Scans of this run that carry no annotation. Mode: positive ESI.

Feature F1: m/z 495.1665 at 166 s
119.0237 ... 3
136.0617 ... 97
137.0678 ... 7
206.0624 ... 3
216.1062 ... 3
216.1331 ... 3
292.0175 ... 4
298.0971 ... 100
299.1031 ... 10
301.0896 ... 4
344.0557 ... 4
442.2375 ... 3
444.3991 ... 3
493.1808 ... 3

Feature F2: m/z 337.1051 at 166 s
138.0551 ... 8
149.0105 ... 11
155.9797 ... 8
163.9980 ... 8
173.0874 ... 6
191.9869 ... 6
193.0932 ... 10
207.1198 ... 9
216.0971 ... 11
220.0401 ... 9
226.9807 ... 8
237.0309 ... 6
242.0462 ... 7
247.0158 ... 6
256.0605 ... 6
258.0685 ... 7
276.7468 ... 8
278.1128 ... 8
281.0139 ... 8
282.0658 ... 7
285.0577 ... 7
288.1199 ... 7
292.0214 ... 9
292.9688 ... 7
321.2083 ... 8
335.1224 ... 18
335.1759 ... 9
337.1097 ... 100

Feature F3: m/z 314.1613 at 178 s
106.0376 ... 6
110.0564 ... 6
112.0243 ... 7
123.0535 ... 7
131.0046 ... 8
136.0750 ... 5
149.0146 ... 10
149.0612 ... 18
155.0698 ... 8
166.0758 ... 7
175.0452 ... 8
193.0499 ... 8
198.1092 ... 9
200.0607 ... 7
200.0895 ... 10
203.0002 ... 6
222.0750 ... 8
224.0975 ... 9
224.9374 ... 7
225.1091 ... 10
239.0457 ... 23
270.1014 ... 8
270.1437 ... 7
287.0489 ... 6
294.1027 ... 6
304.6916 ... 6
308.7820 ... 10
314.1593 ... 100

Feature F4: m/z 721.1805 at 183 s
123.0549 ... 11
127.0388 ... 17
131.9956 ... 9
177.0345 ... 22
205.0776 ... 13
211.0213 ... 10
235.0164 ... 24
256.0755 ... 17
257.0776 ... 11
289.0838 ... 32
293.0526 ... 13
323.0700 ... 13
396.0902 ... 10
397.1128 ... 15
424.0680 ... 21
499.0918 ... 13
560.1803 ... 11
574.1223 ... 11
575.1290 ... 12
628.1351 ... 19
638.1682 ... 10
668.1940 ... 15
687.2253 ... 12
703.1697 ... 18
718.1564 ... 12
718.2349 ... 15
719.3098 ... 11
721.1851 ... 100

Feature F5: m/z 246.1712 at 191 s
85.0068 ... 6
85.0275 ... 38
86.0957 ... 10
126.0938 ... 5
131.0487 ... 3
144.0984 ... 12
152.0193 ... 4
170.9139 ... 4
178.0689 ... 5
182.0324 ... 7
187.0950 ... 14
188.1012 ... 3
189.0534 ... 9
194.1075 ... 6
195.0897 ... 4
204.9963 ... 4
208.0412 ... 7
216.0830 ... 5
217.1033 ... 5
227.1737 ... 7
230.1104 ... 6
246.1728 ... 100

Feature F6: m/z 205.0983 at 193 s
97.0305 ... 20
136.0759 ... 5
150.0571 ... 6
159.0974 ... 26
161.1802 ... 8
164.0644 ... 6
177.1053 ... 33
186.9738 ... 17
205.0999 ... 100

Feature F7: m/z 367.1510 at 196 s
100.0795 ... 13
112.0759 ... 16
160.0803 ... 16
162.0913 ... 24
172.0487 ... 15
172.1170 ... 17
174.0573 ... 15
174.0926 ... 25
205.1045 ... 19
210.1114 ... 13
214.1094 ... 13
215.1125 ... 15
217.0783 ... 13
223.1147 ... 19
232.0979 ... 13
242.1035 ... 13
257.1336 ... 29
275.1000 ... 15
303.1283 ... 20
304.1258 ... 14
312.1803 ... 17
349.1434 ... 100
358.8404 ... 14
359.2127 ... 13
365.1092 ... 23
365.1290 ... 27
365.1691 ... 35
367.1526 ... 71

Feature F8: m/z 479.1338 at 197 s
109.0287 ... 11
113.0261 ... 10
117.0578 ... 12
127.0379 ... 11
134.0607 ... 10
136.0611 ... 100
157.0603 ... 9
178.0496 ... 44
178.1096 ... 10
196.0596 ... 30
244.1212 ... 9
258.1409 ... 10
270.0296 ... 9
309.0828 ... 9
316.0803 ... 10
323.1843 ... 9
343.1358 ... 9
344.0830 ... 22
387.1790 ... 10
415.1204 ... 10
438.2221 ... 10
442.1539 ... 9
462.9912 ... 9
464.1525 ... 9
470.8946 ... 10
476.5230 ... 9
477.1872 ... 17
479.1355 ... 57

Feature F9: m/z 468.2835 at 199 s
126.0551 ... 6
127.0448 ... 7
169.1336 ... 34
170.1444 ... 8
195.1104 ... 10
197.1246 ... 29
198.1345 ... 6
226.0936 ... 7
272.1594 ... 22
307.0741 ... 7
318.0850 ... 7
336.0666 ... 6
369.2096 ... 62
370.2178 ... 13
376.1488 ... 7
393.2554 ... 7
398.1156 ... 6
426.2160 ... 7
434.7221 ... 8
442.2224 ... 6
450.1387 ... 7
452.2074 ... 7
461.0178 ... 6
464.0278 ... 7
465.2017 ... 8
466.2063 ... 11
466.7260 ... 7
468.2823 ... 100

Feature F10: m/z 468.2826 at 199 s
126.0514 ... 4
136.0661 ... 4
141.1403 ... 3
152.0728 ... 4
169.1342 ... 10
175.1136 ... 5
181.0608 ... 3
188.0713 ... 4
197.1270 ... 17
225.1209 ... 5
270.0856 ... 4
272.1612 ... 26
273.1645 ... 5
294.1814 ... 6
304.1165 ... 5
346.6937 ... 4
369.2143 ... 29
370.2169 ... 10
393.2538 ... 4
398.7397 ... 4
450.1511 ... 5
459.1843 ... 4
460.2204 ... 5
465.1905 ... 5
465.2399 ... 4
466.1688 ... 6
466.2565 ... 6
468.2833 ... 100

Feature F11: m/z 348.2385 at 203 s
85.0311 ... 5
104.0524 ... 3
117.0781 ... 3
123.0440 ... 3
123.1165 ... 27
136.0618 ... 7
149.0189 ... 3
167.0833 ... 3
169.1189 ... 3
185.0478 ... 3
188.1238 ... 3
193.0774 ... 5
201.1301 ... 3
214.0828 ... 3
215.0818 ... 3
222.0825 ... 4
228.1215 ... 4
242.0819 ... 3
245.0844 ... 4
255.1116 ... 4
326.0765 ... 3
328.1261 ... 3
329.1072 ... 10
329.1536 ... 4
332.6800 ... 3
342.2115 ... 4
346.1627 ... 4
348.2389 ... 100

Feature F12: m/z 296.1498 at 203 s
86.0986 ... 5
120.0764 ... 4
122.0572 ... 4
130.0690 ... 4
131.0570 ... 6
137.0402 ... 5
138.0489 ... 4
152.0709 ... 5
153.0725 ... 5
156.0484 ... 5
161.0024 ... 4
177.0421 ... 5
177.0990 ... 4
182.0788 ... 9
189.1367 ... 7
203.0859 ... 4
214.0499 ... 4
236.1307 ... 10
246.9933 ... 4
248.1029 ... 4
249.0872 ... 6
265.1330 ... 7
266.1346 ... 4
277.1052 ... 4
287.9474 ... 5
294.1399 ... 9
294.2868 ... 4
296.1534 ... 100

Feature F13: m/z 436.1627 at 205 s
86.0981 ... 7
116.0697 ... 4
126.0537 ... 4
238.1114 ... 6
274.1090 ... 100
275.1119 ... 17
331.1997 ... 3
376.1607 ... 3
420.1862 ... 8
422.8446 ... 3
433.2679 ... 4
434.1662 ... 7
434.1984 ... 4

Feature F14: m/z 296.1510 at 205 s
86.0932 ... 14
127.0401 ... 10
129.0695 ... 15
131.0052 ... 12
138.0498 ... 11
144.1024 ... 11
151.0609 ... 17
152.1522 ... 12
163.0359 ... 12
163.0898 ... 14
167.0563 ... 12
182.0824 ... 12
200.1289 ... 10
201.0678 ... 12
213.1268 ... 11
222.1176 ... 20
225.0690 ... 10
238.1133 ... 13
250.1111 ... 21
252.1248 ... 11
260.0987 ... 13
266.1557 ... 18
268.1258 ... 21
277.1474 ... 24
281.1793 ... 13
286.0556 ... 23
287.1517 ... 14
296.1526 ... 100

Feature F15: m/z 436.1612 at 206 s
97.0288 ... 21
120.0465 ... 15
127.0385 ... 48
137.0528 ... 16
180.0650 ... 19
181.0900 ... 19
202.0504 ... 18
215.1179 ... 16
225.1046 ... 19
243.0994 ... 22
248.1302 ... 25
273.1011 ... 16
274.1064 ... 100
305.1281 ... 16
312.0791 ... 22
328.7054 ... 21
330.6584 ... 16
341.1242 ... 26
362.1896 ... 16
385.0482 ... 18
385.4079 ... 16
395.1389 ... 20
396.1010 ... 31
418.1550 ... 28
418.2323 ... 16
427.4465 ... 16
432.2177 ... 16
434.1741 ... 39

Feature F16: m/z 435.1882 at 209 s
85.0272 ... 21
86.0959 ... 35
101.0717 ... 22
127.0379 ... 26
127.0890 ... 19
139.0446 ... 19
155.0831 ... 20
166.0558 ... 16
196.1158 ... 16
198.1168 ... 28
213.0853 ... 19
229.0833 ... 22
245.0587 ... 16
270.1132 ... 33
288.1265 ... 20
309.1133 ... 20
367.1522 ... 16
388.1489 ... 18
395.1255 ... 16
398.1665 ... 18
413.1730 ... 20
415.1669 ... 35
419.1952 ... 25
426.2165 ... 24
433.1419 ... 27
433.1694 ... 27
433.1992 ... 32
435.1837 ... 100

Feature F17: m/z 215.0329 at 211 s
95.0710 ... 4
140.0712 ... 6
166.0861 ... 4
168.0670 ... 3
169.0818 ... 2
193.0187 ... 4
197.0720 ... 4
202.0173 ... 4
210.0630 ... 2
215.0314 ... 100

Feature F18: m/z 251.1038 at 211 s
117.0607 ... 9
118.0520 ... 10
159.0578 ... 12
160.0738 ... 10
161.0719 ... 17
164.0442 ... 14
173.0749 ... 14
175.0650 ... 10
176.0779 ... 11
181.0529 ... 12
186.0774 ... 11
187.0905 ... 21
192.1049 ... 12
193.0520 ... 16
200.1085 ... 12
207.1790 ... 17
211.1448 ... 12
215.0796 ... 19
218.9897 ... 10
228.7778 ... 12
232.0746 ... 10
232.1020 ... 17
233.0528 ... 11
233.0937 ... 59
234.1490 ... 9
244.0335 ... 11
249.1293 ... 12
251.1065 ... 100

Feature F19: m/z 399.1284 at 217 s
85.0265 ... 7
128.1072 ... 9
129.1040 ... 9
137.0536 ... 7
141.1011 ... 6
146.0981 ... 8
172.0896 ... 7
194.0788 ... 8
224.1279 ... 7
233.0634 ... 8
236.0931 ... 30
237.1400 ... 10
249.0737 ... 7
253.1231 ... 6
258.1022 ... 7
307.7579 ... 7
334.2200 ... 6
356.1920 ... 10
359.1386 ... 7
361.0984 ... 8
377.0063 ... 11
384.1262 ... 7
386.2169 ... 9
396.9158 ... 9
397.1261 ... 7
397.1640 ... 8
397.2385 ... 8
399.1243 ... 100

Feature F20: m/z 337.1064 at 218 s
97.0630 ... 9
107.9953 ... 8
116.0664 ... 8
120.0832 ... 10
127.0395 ... 7
130.0849 ... 8
132.0780 ... 16
134.0409 ... 12
143.0547 ... 12
143.0867 ... 9
184.1574 ... 8
189.0346 ... 8
194.0826 ... 13
228.0486 ... 8
229.0884 ... 8
239.1542 ... 9
245.0926 ... 15
271.1216 ... 12
282.0480 ... 9
298.0777 ... 10
304.0140 ... 8
317.1155 ... 12
320.1114 ... 9
321.2062 ... 8
327.2013 ... 9
331.1598 ... 23
335.1221 ... 12
337.1078 ... 100

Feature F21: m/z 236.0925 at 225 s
116.0483 ... 14
117.0557 ... 12
125.0730 ... 8
133.0625 ... 30
145.0679 ... 24
148.0783 ... 12
149.0112 ... 10
149.0441 ... 16
161.0646 ... 10
161.0795 ... 10
167.0242 ... 15
174.0292 ... 17
176.0765 ... 9
180.0674 ... 12
189.0594 ... 39
191.1050 ... 12
200.0671 ... 20
201.0412 ... 14
201.0760 ... 14
205.0716 ... 17
206.1823 ... 15
209.8983 ... 9
217.0533 ... 16
218.9759 ... 13
219.0694 ... 14
236.0961 ... 100

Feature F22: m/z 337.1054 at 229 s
111.0413 ... 28
120.0799 ... 43
121.0866 ... 32
127.0314 ... 28
133.0330 ... 30
150.0899 ... 30
162.0810 ... 28
170.0792 ... 28
181.9847 ... 28
185.0447 ... 56
189.0903 ... 31
193.8125 ... 41
198.0915 ... 33
213.0961 ... 40
218.1190 ... 34
220.0652 ... 100
221.0691 ... 53
222.0955 ... 28
250.1984 ... 29
263.9969 ... 29
272.0829 ... 36
277.7341 ... 39
290.0836 ... 32
317.1378 ... 30
319.2990 ... 31
320.1456 ... 29
330.1699 ... 38
335.1230 ... 57

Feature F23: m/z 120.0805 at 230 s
103.0529 ... 12
120.0794 ... 100

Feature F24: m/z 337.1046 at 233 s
105.0716 ... 12
169.0136 ... 10
177.0626 ... 10
182.0528 ... 9
182.0725 ... 11
201.0112 ... 9
204.0686 ... 12
220.0700 ... 11
221.1487 ... 8
228.1036 ... 11
229.9920 ... 10
231.0863 ... 10
238.0755 ... 12
245.0147 ... 10
253.1640 ... 8
259.1532 ... 11
271.0847 ... 9
284.0598 ... 12
289.0583 ... 9
294.1408 ... 13
316.1698 ... 12
317.1459 ... 9
318.1990 ... 10
322.0649 ... 9
325.0269 ... 10
335.1270 ... 10
335.1867 ... 8
337.1019 ... 100

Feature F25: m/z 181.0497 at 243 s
96.0805 ... 8
105.0415 ... 6
108.0437 ... 47
112.0752 ... 5
117.0529 ... 6
120.0782 ... 6
121.1029 ... 6
123.0586 ... 8
124.0802 ... 5
125.0628 ... 5
133.0737 ... 11
134.0603 ... 61
135.0666 ... 11
136.0790 ... 8
138.0540 ... 10
152.0705 ... 51
153.0442 ... 7
154.0858 ... 9
157.0363 ... 18
159.9702 ... 21
162.0942 ... 27
163.0159 ... 10
163.0398 ... 8
163.0970 ... 9
163.1357 ... 8
164.9843 ... 7
165.0747 ... 6
181.0480 ... 100

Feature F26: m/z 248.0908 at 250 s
95.0473 ... 12
130.0609 ... 12
131.0798 ... 13
147.0952 ... 8
153.0052 ... 7
162.1378 ... 5
186.0224 ... 13
189.0221 ... 11
195.0230 ... 10
197.1501 ... 10
200.1152 ... 12
203.0237 ... 6
216.0850 ... 15
217.0194 ... 16
221.0562 ... 7
226.0529 ... 7
230.0850 ... 8
241.0205 ... 7
246.1435 ... 6
248.0904 ... 100

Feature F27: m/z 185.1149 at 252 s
93.0550 ... 9
99.0200 ... 16
102.9610 ... 10
103.0551 ... 18
127.0403 ... 14
131.0472 ... 18
151.0029 ... 16
161.9693 ... 7
163.9635 ... 10
181.0109 ... 13
181.9780 ... 7
185.1158 ... 100

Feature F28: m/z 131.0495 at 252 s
86.0906 ... 9
93.0066 ... 12
93.0197 ... 16
97.0072 ... 13
97.0256 ... 20
102.9635 ... 14
103.0534 ... 45
106.0266 ... 18
106.9866 ... 6
112.0262 ... 84
113.0216 ... 8
115.0398 ... 12
116.0307 ... 14
119.0160 ... 13
120.0267 ... 26
131.0475 ... 100

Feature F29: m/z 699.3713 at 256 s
86.0945 ... 10
145.0531 ... 11
171.1167 ... 10
172.0683 ... 10
199.0992 ... 9
211.1469 ... 15
219.0926 ... 10
254.1396 ... 12
273.1096 ... 10
314.1616 ... 10
321.1383 ... 10
385.2033 ... 11
516.2548 ... 20
629.0402 ... 9
638.2092 ... 10
655.9587 ... 9
660.2424 ... 17
688.7631 ... 10
689.1379 ... 10
691.1050 ... 10
691.6851 ... 13
693.8781 ... 16
696.0908 ... 10
696.2622 ... 22
696.7498 ... 10
697.4939 ... 12
697.5681 ... 10
699.3754 ... 100

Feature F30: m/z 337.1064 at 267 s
85.0259 ... 8
114.0585 ... 6
122.0611 ... 8
136.0766 ... 13
149.0175 ... 5
149.0621 ... 7
164.0712 ... 6
188.0670 ... 6
190.0887 ... 7
194.0979 ... 8
195.0579 ... 6
196.0455 ... 6
199.9740 ... 8
207.0558 ... 6
209.0301 ... 8
211.0924 ... 6
222.0992 ... 9
234.1165 ... 6
255.0520 ... 8
255.1132 ... 7
274.7698 ... 12
276.1572 ... 7
290.0390 ... 8
292.1019 ... 8
294.1300 ... 6
320.1218 ... 6
335.1049 ... 8
337.1046 ... 100

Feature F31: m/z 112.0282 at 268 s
75.0080 ... 7
84.0161 ... 14
89.9717 ... 6
93.0230 ... 10
97.0309 ... 6
99.0171 ... 8
102.0274 ... 11
103.0274 ... 10
106.0130 ... 5
112.0287 ... 100

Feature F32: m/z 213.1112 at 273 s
84.9638 ... 11
95.0904 ... 12
97.9924 ... 8
98.9760 ... 10
127.0421 ... 12
128.0383 ... 10
131.0040 ... 7
143.9965 ... 15
149.0066 ... 8
150.9648 ... 8
164.0019 ... 10
173.1290 ... 9
195.0939 ... 12
196.0711 ... 8
197.1143 ... 6
203.1872 ... 8
207.0211 ... 8
213.1124 ... 100

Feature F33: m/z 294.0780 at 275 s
134.0601 ... 14
137.9874 ... 17
147.1681 ... 13
158.0629 ... 11
192.0265 ... 10
192.8814 ... 9
200.0746 ... 11
202.0203 ... 11
202.0554 ... 11
204.0826 ... 9
207.0002 ... 7
207.1140 ... 9
212.0013 ... 10
219.1494 ... 12
221.0400 ... 8
224.1248 ... 10
231.1511 ... 9
231.9965 ... 14
246.0906 ... 12
248.0375 ... 16
248.0900 ... 14
249.0928 ... 11
249.9810 ... 11
255.1234 ... 7
275.2532 ... 7
282.1169 ... 10
292.1428 ... 24
294.0796 ... 100

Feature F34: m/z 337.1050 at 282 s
93.0671 ... 12
120.0890 ... 13
121.1004 ... 11
137.0619 ... 11
147.0435 ... 10
149.0030 ... 10
157.0475 ... 13
160.1080 ... 14
163.0444 ... 11
167.0271 ... 10
169.0099 ... 14
176.1163 ... 14
182.1284 ... 13
211.1342 ... 9
215.0477 ... 9
218.0928 ... 10
238.0740 ... 12
255.0709 ... 9
259.0552 ... 12
263.1107 ... 13
292.1467 ... 12
301.2685 ... 13
317.2155 ... 48
318.2179 ... 10
318.9240 ... 9
319.2896 ... 11
335.0928 ... 26
337.1068 ... 100

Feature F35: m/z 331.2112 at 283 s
145.0459 ... 6
148.1138 ... 6
149.0617 ... 40
159.0933 ... 17
170.0156 ... 7
184.0883 ... 22
185.0904 ... 15
186.0991 ... 9
198.1257 ... 8
202.0746 ... 10
213.0613 ... 7
230.0975 ... 9
233.0346 ... 17
237.1093 ... 6
240.0742 ... 8
247.0544 ... 6
257.0432 ... 6
258.0866 ... 6
258.9867 ... 6
259.0904 ... 6
271.9599 ... 7
279.1042 ... 9
284.9983 ... 7
287.1267 ... 7
301.0880 ... 18
329.1238 ... 46
329.1985 ... 26
331.2080 ... 100

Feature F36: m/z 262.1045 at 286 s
131.0028 ... 16
149.0078 ... 49
149.0944 ... 17
167.0268 ... 30
168.9813 ... 16
169.0225 ... 22
178.1171 ... 27
189.0573 ... 24
204.9931 ... 38
215.0303 ... 26
216.1061 ... 17
223.0533 ... 30
225.2044 ... 33
232.0912 ... 21
239.0367 ... 22
244.0905 ... 100
245.0858 ... 19
246.9714 ... 24

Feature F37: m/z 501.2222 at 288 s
87.0583 ... 12
126.0230 ... 16
128.0145 ... 12
145.1018 ... 13
167.0889 ... 14
177.1286 ... 11
179.1382 ... 13
181.0623 ... 11
183.1140 ... 13
199.1515 ... 11
248.1046 ... 11
262.1063 ... 100
308.1128 ... 12
325.1777 ... 14
337.1069 ... 12
356.2589 ... 13
441.1812 ... 11
462.2648 ... 18
479.2816 ... 12
480.1952 ... 14
480.2876 ... 49
481.2777 ... 13
486.8602 ... 13
491.2622 ... 15
497.9162 ... 15
498.2878 ... 26
499.1744 ... 11
499.2794 ... 14

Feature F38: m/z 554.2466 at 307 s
300.2788 ... 4
300.7870 ... 4
400.1284 ... 3
480.2725 ... 7
500.2207 ... 5
516.2119 ... 7
517.2085 ... 4
518.2188 ... 10
534.2238 ... 22
535.2279 ... 5
536.2379 ... 21
537.2446 ... 5
543.7331 ... 3
552.2300 ... 100
552.5936 ... 4
554.2424 ... 77

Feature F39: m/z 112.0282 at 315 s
88.0028 ... 13
93.0223 ... 19
98.0053 ... 13
99.9437 ... 5
112.0291 ... 100

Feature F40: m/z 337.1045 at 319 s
123.0550 ... 7
126.0175 ... 5
126.0962 ... 6
129.0672 ... 6
147.0852 ... 6
149.0151 ... 7
150.0582 ... 7
151.0047 ... 5
159.0352 ... 6
176.9993 ... 5
191.0116 ... 5
191.1642 ... 14
193.1479 ... 6
199.9815 ... 5
210.1517 ... 7
228.9768 ... 5
229.1226 ... 5
238.9271 ... 6
243.0248 ... 10
244.0993 ... 5
251.1523 ... 5
256.0406 ... 7
261.1540 ... 8
281.0226 ... 5
307.1216 ... 6
308.1523 ... 7
328.1247 ... 7
337.1052 ... 100

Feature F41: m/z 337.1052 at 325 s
84.9583 ... 9
114.9507 ... 6
139.1788 ... 8
170.1070 ... 6
171.0780 ... 7
171.1173 ... 5
176.9872 ... 5
182.1014 ... 8
198.1183 ... 9
204.0962 ... 6
204.9331 ... 5
205.0013 ... 8
219.0151 ... 8
231.1702 ... 8
245.1914 ... 5
259.2053 ... 5
275.1629 ... 6
276.0971 ... 5
281.1202 ... 10
283.2451 ... 5
301.0772 ... 7
318.1274 ... 7
318.1743 ... 6
319.2869 ... 6
321.1787 ... 8
322.1814 ... 8
335.2738 ... 6
337.1025 ... 100

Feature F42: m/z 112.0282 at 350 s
84.0172 ... 18
84.1150 ... 12
88.0081 ... 11
93.0198 ... 51
97.0067 ... 13
97.0254 ... 15
99.0203 ... 30
100.0168 ... 12
106.0134 ... 26
109.0291 ... 12
110.0112 ... 8
112.0279 ... 100

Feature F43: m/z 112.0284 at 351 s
88.0244 ... 7
93.0207 ... 15
99.0192 ... 5
100.0117 ... 5
103.0171 ... 6
112.0279 ... 100

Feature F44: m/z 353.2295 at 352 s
91.0526 ... 3
131.0002 ... 4
132.0019 ... 2
146.1055 ... 3
178.1248 ... 6
183.1197 ... 3
187.1212 ... 5
189.0554 ... 3
189.1655 ... 3
195.0953 ... 3
198.1286 ... 2
235.1459 ... 2
239.0444 ... 3
239.0712 ... 4
255.1839 ... 3
259.0284 ... 3
261.0636 ... 4
297.1450 ... 4
304.7364 ... 4
307.1590 ... 2
315.2322 ... 2
317.0914 ... 4
332.7126 ... 3
337.8117 ... 4
351.1472 ... 3
351.2157 ... 12
351.6895 ... 3
353.2307 ... 100

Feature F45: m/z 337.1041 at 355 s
95.0859 ... 6
97.0704 ... 8
115.0380 ... 7
115.0768 ... 7
123.0565 ... 10
132.9864 ... 6
147.0783 ... 5
163.1041 ... 7
164.0728 ... 5
171.1202 ... 10
176.9982 ... 9
194.1094 ... 6
222.0952 ... 6
227.0618 ... 6
241.1734 ... 6
243.0534 ... 6
245.9435 ... 7
248.0956 ... 8
255.9924 ... 7
261.1685 ... 10
265.1996 ... 8
267.0098 ... 6
293.0894 ... 8
302.2174 ... 6
317.1710 ... 6
318.9356 ... 9
331.8803 ... 6
337.1037 ... 100

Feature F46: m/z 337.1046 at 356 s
133.0243 ... 7
133.1014 ... 8
147.0420 ... 10
149.0076 ... 10
164.9827 ... 7
173.0586 ... 7
179.1094 ... 10
182.9520 ... 8
189.0917 ... 9
190.0833 ... 13
192.1020 ... 8
204.1122 ... 13
245.1526 ... 9
247.1757 ... 9
247.2106 ... 10
248.0871 ... 8
249.0108 ... 14
252.0277 ... 7
274.9465 ... 8
289.1078 ... 10
290.1243 ... 11
293.1230 ... 8
294.0374 ... 10
330.1740 ... 8
335.1300 ... 18
335.1830 ... 8
335.2153 ... 32
337.1070 ... 100

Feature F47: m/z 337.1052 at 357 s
81.0700 ... 7
108.0397 ... 7
125.0926 ... 8
130.0727 ... 8
135.1177 ... 11
151.0068 ... 7
167.0785 ... 11
179.0936 ... 8
185.0114 ... 11
191.1062 ... 8
195.1663 ... 8
205.0426 ... 7
209.0158 ... 7
215.0033 ... 7
222.0228 ... 12
233.0345 ... 8
259.9991 ... 7
284.8945 ... 6
286.0710 ... 9
289.2268 ... 7
309.0590 ... 8
309.7275 ... 7
311.9449 ... 7
321.1022 ... 7
335.0555 ... 7
335.1252 ... 7
335.2043 ... 7
337.1046 ... 100

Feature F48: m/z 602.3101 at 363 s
109.1027 ... 11
142.0369 ... 12
144.0115 ... 17
149.1037 ... 16
162.0218 ... 24
179.0424 ... 29
191.1432 ... 13
217.0242 ... 12
233.0545 ... 16
235.1387 ... 19
259.1087 ... 15
284.9814 ... 12
308.0901 ... 36
309.1002 ... 13
337.2013 ... 12
352.2331 ... 15
364.2318 ... 12
395.6800 ... 12
445.6982 ... 12
455.2514 ... 14
473.2625 ... 27
481.1255 ... 12
509.6782 ... 13
510.7095 ... 14
530.2808 ... 15
576.2475 ... 14
600.3046 ... 14
602.3041 ... 100

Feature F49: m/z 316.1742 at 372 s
121.0351 ... 7
130.9985 ... 8
134.1091 ... 5
135.1120 ... 5
145.0733 ... 6
146.0331 ... 5
149.0133 ... 6
149.0596 ... 13
150.0652 ... 6
164.1543 ... 6
171.0634 ... 7
172.0745 ... 6
178.0967 ... 7
206.9743 ... 6
209.1391 ... 5
232.1077 ... 6
233.1270 ... 6
261.1439 ... 8
270.1433 ... 8
271.1431 ... 6
272.0931 ... 9
273.0703 ... 5
275.0028 ... 5
279.1566 ... 100
291.1562 ... 5
292.6816 ... 11
303.1262 ... 5
316.1751 ... 32

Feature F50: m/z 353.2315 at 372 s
84.0416 ... 10
107.0846 ... 9
133.1027 ... 21
135.1200 ... 11
143.0797 ... 9
147.1136 ... 19
151.1152 ... 13
157.1039 ... 19
159.1207 ... 19
162.0606 ... 13
167.0609 ... 13
175.0377 ... 9
175.1535 ... 22
183.1008 ... 10
200.1483 ... 11
224.0972 ... 13
245.1521 ... 17
258.1411 ... 12
259.1460 ... 18
263.0353 ... 24
279.1609 ... 13
301.2250 ... 13
305.1523 ... 23
305.6755 ... 11
325.1570 ... 15
335.1794 ... 15
351.2116 ... 11
353.2290 ... 100

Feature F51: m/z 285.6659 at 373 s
85.0635 ... 12
88.1092 ... 14
91.0711 ... 13
109.1007 ... 11
117.0587 ... 11
135.1225 ... 12
141.0226 ... 19
141.0809 ... 15
163.0840 ... 17
172.0925 ... 11
176.0759 ... 13
202.0641 ... 12
209.1278 ... 12
215.1191 ... 66
224.1280 ... 59
233.1288 ... 67
245.1434 ... 20
251.1126 ... 13
254.1512 ... 14
260.1485 ... 33
262.8844 ... 15
263.0911 ... 14
263.1509 ... 100
263.3257 ... 18
271.1243 ... 12
272.1566 ... 54
274.1536 ... 17
283.1679 ... 15

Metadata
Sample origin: Mus musculus
Instrument: maXis
Run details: material: liver; treatment: saline, Streptococcus
Project: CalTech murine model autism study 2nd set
